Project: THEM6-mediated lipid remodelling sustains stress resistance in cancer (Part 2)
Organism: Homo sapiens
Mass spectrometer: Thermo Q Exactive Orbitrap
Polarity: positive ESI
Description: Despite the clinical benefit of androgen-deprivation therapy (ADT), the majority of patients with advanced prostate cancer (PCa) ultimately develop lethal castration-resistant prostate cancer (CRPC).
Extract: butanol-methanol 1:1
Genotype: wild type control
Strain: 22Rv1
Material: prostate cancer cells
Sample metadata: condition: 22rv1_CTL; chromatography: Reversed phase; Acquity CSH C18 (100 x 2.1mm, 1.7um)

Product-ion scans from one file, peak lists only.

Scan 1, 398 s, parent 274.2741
- m/z 274.2742, int 100.0
- m/z 256.2624, int 1.2
- m/z 193.1350, int 0.9
- m/z 96.9663, int 0.9

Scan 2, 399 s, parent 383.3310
- m/z 383.3315, int 97.8
- m/z 365.3192, int 10.5
- m/z 284.8888, int 70.7
- m/z 266.8786, int 49.0
- m/z 262.9066, int 12.9
- m/z 247.2432, int 3.1
- m/z 244.8970, int 10.6
- m/z 177.1278, int 8.1
- m/z 164.9302, int 100.0
- m/z 142.9485, int 10.0

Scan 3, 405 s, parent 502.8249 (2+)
- m/z 404.8486, int 66.2
- m/z 386.8374, int 100.0
- m/z 368.8279, int 22.3
- m/z 311.8892, int 3.5
- m/z 306.8697, int 13.8
- m/z 284.8890, int 55.7
- m/z 278.8255, int 3.2
- m/z 266.8781, int 17.9
- m/z 164.9299, int 26.4
- m/z 143.9523, int 3.0
- m/z 88.1122, int 19.0

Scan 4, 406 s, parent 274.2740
- m/z 274.2743, int 100.0
- m/z 233.8720, int 1.0

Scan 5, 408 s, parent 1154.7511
- m/z 747.3968, int 42.3
- m/z 745.2803, int 97.4
- m/z 691.3500, int 35.5
- m/z 635.2847, int 33.8
- m/z 579.2256, int 100.0
- m/z 471.2391, int 23.1
- m/z 415.1736, int 24.8
- m/z 272.9479, int 22.8
- m/z 89.0790, int 17.6
- m/z 86.0284, int 15.5

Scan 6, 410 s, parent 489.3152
- m/z 489.3152, int 100.0
- m/z 463.6765, int 2.6
- m/z 85.0391, int 2.0
- m/z 65.9932, int 2.7
- m/z 50.0571, int 2.0

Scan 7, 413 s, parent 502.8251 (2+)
- m/z 945.9009, int 3.9
- m/z 838.3444, int 3.2
- m/z 834.3531, int 3.3
- m/z 748.6797, int 3.4
- m/z 724.4449, int 3.3
- m/z 404.8476, int 72.8
- m/z 386.8376, int 100.0
- m/z 368.8256, int 26.5
- m/z 306.8709, int 14.0
- m/z 284.8891, int 60.0
- m/z 269.7507, int 3.4
- m/z 266.8787, int 17.9
- m/z 164.9302, int 21.1
- m/z 88.1122, int 13.5

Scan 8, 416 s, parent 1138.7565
- m/z 843.5261, int 10.1
- m/z 787.4738, int 19.5
- m/z 785.3475, int 6.4
- m/z 774.2275, int 5.8
- m/z 737.0945, int 6.2
- m/z 731.4131, int 63.1
- m/z 729.2845, int 32.5
- m/z 711.2797, int 8.3
- m/z 675.3539, int 64.0
- m/z 619.2903, int 43.1
- m/z 563.2283, int 100.0
- m/z 546.5350, int 6.1
- m/z 219.1735, int 6.0
- m/z 135.9446, int 5.2

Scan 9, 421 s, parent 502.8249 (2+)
- m/z 811.9172, int 3.4
- m/z 734.9469, int 3.0
- m/z 404.8478, int 75.3
- m/z 386.8371, int 100.0
- m/z 386.7873, int 3.2
- m/z 368.8277, int 19.2
- m/z 306.8712, int 11.8
- m/z 302.5336, int 3.2
- m/z 284.8885, int 54.9
- m/z 266.8784, int 13.4
- m/z 164.9298, int 26.7
- m/z 91.3747, int 9.1
- m/z 88.1123, int 19.1

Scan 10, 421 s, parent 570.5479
- m/z 570.5481, int 100.0
- m/z 244.4430, int 9.7
- m/z 220.3189, int 10.1
- m/z 218.6447, int 10.5
- m/z 182.2855, int 9.4
- m/z 137.2874, int 8.9
- m/z 124.2436, int 9.9
- m/z 115.7617, int 10.2
- m/z 73.0452, int 9.1
- m/z 61.2464, int 8.0

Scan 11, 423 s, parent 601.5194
- m/z 601.5198, int 100.0
- m/z 551.3853, int 10.0
- m/z 404.8488, int 16.5
- m/z 386.8371, int 14.9
- m/z 368.8321, int 10.6
- m/z 340.2022, int 9.3
- m/z 339.2883, int 10.6
- m/z 133.0862, int 16.1
- m/z 109.1015, int 10.8
- m/z 95.0857, int 20.9
- m/z 81.0700, int 21.4
- m/z 67.0547, int 9.8

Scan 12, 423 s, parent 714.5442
- m/z 419.8287, int 3.3
- m/z 184.0735, int 100.0

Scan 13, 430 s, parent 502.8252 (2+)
- m/z 727.6572, int 3.9
- m/z 404.8475, int 73.6
- m/z 386.8371, int 100.0
- m/z 368.8272, int 24.7
- m/z 306.8697, int 12.4
- m/z 284.8890, int 61.3
- m/z 266.8787, int 17.4
- m/z 164.9299, int 27.0
- m/z 88.1121, int 16.5

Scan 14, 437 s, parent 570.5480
- m/z 570.5480, int 100.0
- m/z 474.3539, int 5.2
- m/z 213.1520, int 3.9
- m/z 177.1926, int 4.6
- m/z 123.1166, int 4.6
- m/z 114.8692, int 3.9
- m/z 109.1014, int 4.5
- m/z 95.0858, int 14.3
- m/z 89.0596, int 7.2
- m/z 83.0859, int 4.8
- m/z 81.0701, int 7.2
- m/z 71.0857, int 5.2
- m/z 69.0701, int 4.9
- m/z 57.0702, int 6.9

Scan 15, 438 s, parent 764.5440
- m/z 764.5382, int 8.6
- m/z 592.5275, int 4.7
- m/z 570.5447, int 15.8
- m/z 195.0032, int 100.0
- m/z 184.0740, int 4.8

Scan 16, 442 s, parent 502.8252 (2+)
- m/z 550.9962, int 4.0
- m/z 404.8479, int 75.8
- m/z 386.8365, int 100.0
- m/z 384.0077, int 3.9
- m/z 373.1406, int 3.6
- m/z 368.8274, int 19.4
- m/z 361.7173, int 3.6
- m/z 322.0234, int 3.4
- m/z 306.8694, int 7.9
- m/z 284.8892, int 53.0
- m/z 266.8787, int 7.7
- m/z 164.9301, int 24.9
- m/z 88.1121, int 26.6
- m/z 85.4802, int 3.4

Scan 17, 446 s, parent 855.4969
- m/z 855.5066, int 59.7
- m/z 286.9907, int 100.0
- m/z 271.1891, int 9.9
- m/z 165.1001, int 7.4
- m/z 152.0506, int 7.3
- m/z 81.0471, int 9.0

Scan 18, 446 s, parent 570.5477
- m/z 570.5465, int 100.0
- m/z 446.9555, int 14.6
- m/z 290.1818, int 13.6
- m/z 95.0857, int 17.1

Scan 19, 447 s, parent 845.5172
- m/z 725.5594, int 61.1
- m/z 666.4855, int 100.0
- m/z 542.4921, int 64.4
- m/z 146.9821, int 5.3
- m/z 119.0312, int 4.0
- m/z 110.0080, int 3.9
- m/z 86.0968, int 8.5
- m/z 65.9614, int 3.3

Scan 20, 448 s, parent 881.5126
- m/z 881.5145, int 71.7
- m/z 590.4298, int 8.0
- m/z 426.4338, int 6.1
- m/z 327.2259, int 8.1
- m/z 286.9901, int 100.0
- m/z 121.0285, int 5.5

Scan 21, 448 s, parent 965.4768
- m/z 725.5528, int 55.8
- m/z 666.4834, int 100.0
- m/z 542.4885, int 59.3
- m/z 337.8170, int 10.0
- m/z 265.1096, int 10.2
- m/z 194.1421, int 11.4
- m/z 152.9152, int 8.8

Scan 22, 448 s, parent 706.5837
- m/z 187.0815, int 3.6
- m/z 186.0780, int 26.3
- m/z 185.0771, int 34.1
- m/z 184.0736, int 100.0

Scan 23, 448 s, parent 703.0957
- m/z 184.0734, int 100.0

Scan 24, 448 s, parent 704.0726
- m/z 185.0769, int 3.9
- m/z 184.0734, int 100.0

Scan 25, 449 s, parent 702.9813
- m/z 184.0735, int 100.0

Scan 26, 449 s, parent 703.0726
- m/z 184.0733, int 100.0

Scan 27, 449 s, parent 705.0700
- m/z 185.0770, int 17.0
- m/z 184.0736, int 100.0

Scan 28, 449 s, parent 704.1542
- m/z 185.0770, int 5.7
- m/z 184.0735, int 100.0

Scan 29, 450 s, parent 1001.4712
- m/z 1001.4678, int 11.6
- m/z 881.5110, int 100.0
- m/z 841.6674, int 8.2
- m/z 293.9342, int 6.8
- m/z 286.9904, int 89.4
- m/z 89.9531, int 6.3

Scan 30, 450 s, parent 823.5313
- m/z 725.5558, int 63.3
- m/z 666.4854, int 100.0
- m/z 542.4885, int 27.7
- m/z 167.8541, int 10.8
- m/z 144.0863, int 11.0
- m/z 76.0748, int 11.1

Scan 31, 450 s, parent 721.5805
- m/z 184.0736, int 100.0

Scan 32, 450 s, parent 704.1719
- m/z 185.0771, int 5.2
- m/z 184.0735, int 100.0

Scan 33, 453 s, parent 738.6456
- m/z 184.0735, int 100.0

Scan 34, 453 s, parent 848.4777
- m/z 825.4725, int 11.5
- m/z 728.5225, int 100.0
- m/z 669.4417, int 54.8
- m/z 627.5620, int 9.3
- m/z 545.4540, int 49.0
- m/z 442.6752, int 10.0
- m/z 211.9744, int 9.7
- m/z 146.9823, int 65.3
- m/z 86.0965, int 14.7
- m/z 75.0397, int 9.4

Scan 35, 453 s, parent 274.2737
- m/z 274.2741, int 100.0
- m/z 243.8473, int 0.9
- m/z 126.8423, int 0.8
- m/z 91.3745, int 2.4

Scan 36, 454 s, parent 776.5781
- m/z 184.0736, int 100.0

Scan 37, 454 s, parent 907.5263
- m/z 907.5309, int 58.3
- m/z 286.9904, int 100.0
- m/z 278.8730, int 10.6
- m/z 139.1457, int 8.8
- m/z 95.1281, int 9.0
- m/z 86.0969, int 8.1

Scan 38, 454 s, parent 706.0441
- m/z 184.0734, int 100.0

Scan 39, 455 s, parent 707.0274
- m/z 185.0770, int 4.8
- m/z 184.0735, int 100.0

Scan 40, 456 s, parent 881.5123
- m/z 881.5060, int 50.3
- m/z 824.1157, int 9.6
- m/z 732.6254, int 13.6
- m/z 604.5413, int 82.0
- m/z 603.5342, int 21.4
- m/z 498.2264, int 11.5
- m/z 497.9530, int 10.5
- m/z 473.8372, int 10.1
- m/z 286.9903, int 100.0
- m/z 267.1516, int 9.2
- m/z 239.9252, int 8.5
- m/z 93.8565, int 7.9

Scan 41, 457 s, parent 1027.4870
- m/z 932.1701, int 7.0
- m/z 907.5283, int 100.0
- m/z 286.9903, int 56.9
- m/z 114.8509, int 5.5
- m/z 96.0150, int 6.1

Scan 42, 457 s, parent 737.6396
- m/z 184.0735, int 100.0

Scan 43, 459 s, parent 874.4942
- m/z 762.8159, int 7.8
- m/z 754.5359, int 100.0
- m/z 695.4601, int 61.0
- m/z 571.4668, int 40.2
- m/z 549.4914, int 9.3
- m/z 518.1564, int 8.2
- m/z 274.0523, int 6.6
- m/z 208.1823, int 8.9
- m/z 146.9821, int 36.8
- m/z 119.8352, int 5.9
- m/z 86.0961, int 7.7

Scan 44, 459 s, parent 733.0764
- m/z 185.0768, int 4.8
- m/z 184.0734, int 100.0

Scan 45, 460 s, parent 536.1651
- m/z 503.1078, int 7.6
- m/z 415.0368, int 25.2
- m/z 359.0293, int 10.4
- m/z 344.9764, int 7.4
- m/z 299.0620, int 100.0
- m/z 281.0507, int 22.4
- m/z 239.0949, int 7.6
- m/z 223.0638, int 4.7
- m/z 167.0557, int 10.9
- m/z 149.0453, int 16.7
- m/z 73.0470, int 4.5

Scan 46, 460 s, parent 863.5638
- m/z 837.4731, int 4.0
- m/z 732.5446, int 6.1
- m/z 603.5344, int 100.0
- m/z 339.2913, int 4.1
- m/z 304.0865, int 4.2
- m/z 296.7651, int 3.5
- m/z 184.0737, int 39.0
- m/z 180.8605, int 3.6
- m/z 123.1168, int 3.5
- m/z 95.0859, int 4.6
- m/z 92.0061, int 3.3

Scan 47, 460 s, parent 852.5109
- m/z 754.5369, int 100.0
- m/z 695.4623, int 75.4
- m/z 571.4702, int 65.8
- m/z 551.7192, int 9.2
- m/z 549.4916, int 10.4
- m/z 398.6736, int 10.7
- m/z 146.9821, int 69.7
- m/z 86.0965, int 15.3

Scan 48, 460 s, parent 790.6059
- m/z 732.5507, int 9.7
- m/z 184.0736, int 100.0

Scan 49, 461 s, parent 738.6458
- m/z 184.0735, int 100.0

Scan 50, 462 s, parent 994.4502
- m/z 754.5389, int 100.0
- m/z 695.4614, int 88.2
- m/z 571.4666, int 78.5
- m/z 326.3792, int 11.7
- m/z 270.1806, int 13.8
- m/z 157.8165, int 11.6
- m/z 146.9823, int 48.3
- m/z 86.0964, int 18.3

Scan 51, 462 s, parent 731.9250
- m/z 184.0735, int 100.0

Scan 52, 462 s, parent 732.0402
- m/z 184.0735, int 100.0

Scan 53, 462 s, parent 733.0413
- m/z 185.0770, int 3.6
- m/z 184.0734, int 100.0

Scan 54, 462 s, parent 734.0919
- m/z 185.0770, int 16.8
- m/z 184.0735, int 100.0

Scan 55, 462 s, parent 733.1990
- m/z 185.0769, int 6.6
- m/z 184.0735, int 100.0

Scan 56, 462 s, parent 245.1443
- m/z 146.8441, int 100.0
- m/z 104.8999, int 74.3
- m/z 59.9597, int 85.1

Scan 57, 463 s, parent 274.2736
- m/z 274.2743, int 100.0
- m/z 260.8981, int 1.3
- m/z 141.1868, int 1.2
- m/z 130.1251, int 1.3
- m/z 100.0192, int 1.1
- m/z 100.0120, int 1.4
- m/z 97.9739, int 1.3

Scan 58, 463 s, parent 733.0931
- m/z 185.0769, int 4.8
- m/z 184.0734, int 100.0

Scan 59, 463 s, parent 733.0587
- m/z 185.0769, int 3.9
- m/z 184.0733, int 100.0

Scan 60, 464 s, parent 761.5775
- m/z 761.5717, int 3.0
- m/z 577.5198, int 26.5
- m/z 186.0780, int 24.4
- m/z 185.0771, int 36.8
- m/z 184.0735, int 100.0
- m/z 86.0965, int 3.1
